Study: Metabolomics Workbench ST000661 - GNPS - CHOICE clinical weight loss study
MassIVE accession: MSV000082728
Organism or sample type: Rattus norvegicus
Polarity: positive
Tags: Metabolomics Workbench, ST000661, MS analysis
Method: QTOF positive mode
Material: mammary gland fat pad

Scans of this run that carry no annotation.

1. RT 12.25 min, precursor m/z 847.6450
547.4714 34
548.4749 62
549.4864 51
550.4902 86
574.4907 49
575.5010 26
576.5063 52
601.5184 28
602.5218 68
847.6420 100

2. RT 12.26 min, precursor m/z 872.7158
263.2377 3
313.2747 1
573.4872 20
575.5031 100
577.5175 4
599.5031 60
601.5189 18
837.7321 2
855.7427 28
870.0007 2

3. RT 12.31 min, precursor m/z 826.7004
524.4765 3
525.4798 4
551.5050 26
552.5068 92
553.5105 100
580.5377 2
581.5427 4
598.4827 2
824.1246 2
826.6995 80

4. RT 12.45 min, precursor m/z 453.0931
217.0188 32
259.0657 100
453.0925 25

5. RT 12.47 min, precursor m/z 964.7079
578.5251 1
579.5332 2
664.6299 1
690.6508 2
691.6550 2
879.7411 58
882.7561 15
904.7390 3
906.7620 12
964.7219 100

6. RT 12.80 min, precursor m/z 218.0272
98.9767 100
101.0618 17
129.0534 8
140.0024 25
158.0153 48
158.9993 23
159.0345 21
183.1012 15
200.0682 21
201.1167 41

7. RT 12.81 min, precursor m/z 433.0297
217.0186 10
239.0002 100
433.0282 29

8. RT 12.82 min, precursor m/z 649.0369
239.0005 28
352.8709 5
397.0620 2
455.0112 100
473.0123 2
479.0669 1
484.9753 1
605.0680 4
630.9932 16
649.0317 22

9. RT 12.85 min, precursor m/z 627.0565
217.0196 17
239.0001 100
348.8791 7
353.0481 4
393.0366 32
433.0302 71
450.9818 7
540.8751 3
609.0487 41
627.0516 18

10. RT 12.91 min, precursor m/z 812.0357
441.9872 11
515.9006 4
531.8985 2
533.9134 1
575.9589 3
618.0040 100
618.1806 1
812.0335 25

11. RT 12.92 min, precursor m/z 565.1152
116.9694 3
195.0367 26
268.9502 3
295.0025 1
310.9975 6
329.0079 15
353.0434 3
369.8859 1
371.0552 100

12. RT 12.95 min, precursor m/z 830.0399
353.0435 2
441.9868 23
515.9080 2
531.8944 2
575.9565 2
616.0557 1
618.0048 100
636.0195 14
812.0322 48
830.0508 3

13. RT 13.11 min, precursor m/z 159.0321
54.9908 17
71.9572 14
72.0486 10
81.0774 10
97.0690 6
98.9780 100
99.9797 6
114.0512 5
117.1048 6
159.0327 6

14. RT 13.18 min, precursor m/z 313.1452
59.0640 3
91.0568 98
98.9810 4
118.0881 35
119.0911 27
149.0238 100
205.0871 27
253.2191 3
271.9379 3
313.1450 34

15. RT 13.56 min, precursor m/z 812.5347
207.9964 1
341.3061 10
617.1745 3
618.1837 7
625.5378 1
627.5331 100
812.5414 90

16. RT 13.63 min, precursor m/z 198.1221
85.0432 15
98.9764 10
99.0589 3
114.0316 81
116.9696 4
127.0884 16
156.0779 62
156.1146 6
180.0713 4
198.1258 100

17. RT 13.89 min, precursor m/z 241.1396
54.9906 4
98.9771 100
140.0027 51
158.9963 11
159.0334 12
180.9806 4
181.0282 5
196.9657 3
200.0216 4
200.0595 9

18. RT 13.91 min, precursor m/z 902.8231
601.5162 10
602.5245 5
603.5319 42
604.5383 4
605.5418 10
798.7304 3
840.8360 3
842.8563 3
885.7783 8
902.8118 100

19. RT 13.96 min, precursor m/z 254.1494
59.0641 42
60.0673 22
116.9689 91
117.9724 34
127.0875 13
195.0362 65
196.0401 100
212.1030 7
212.1391 7
237.1310 7
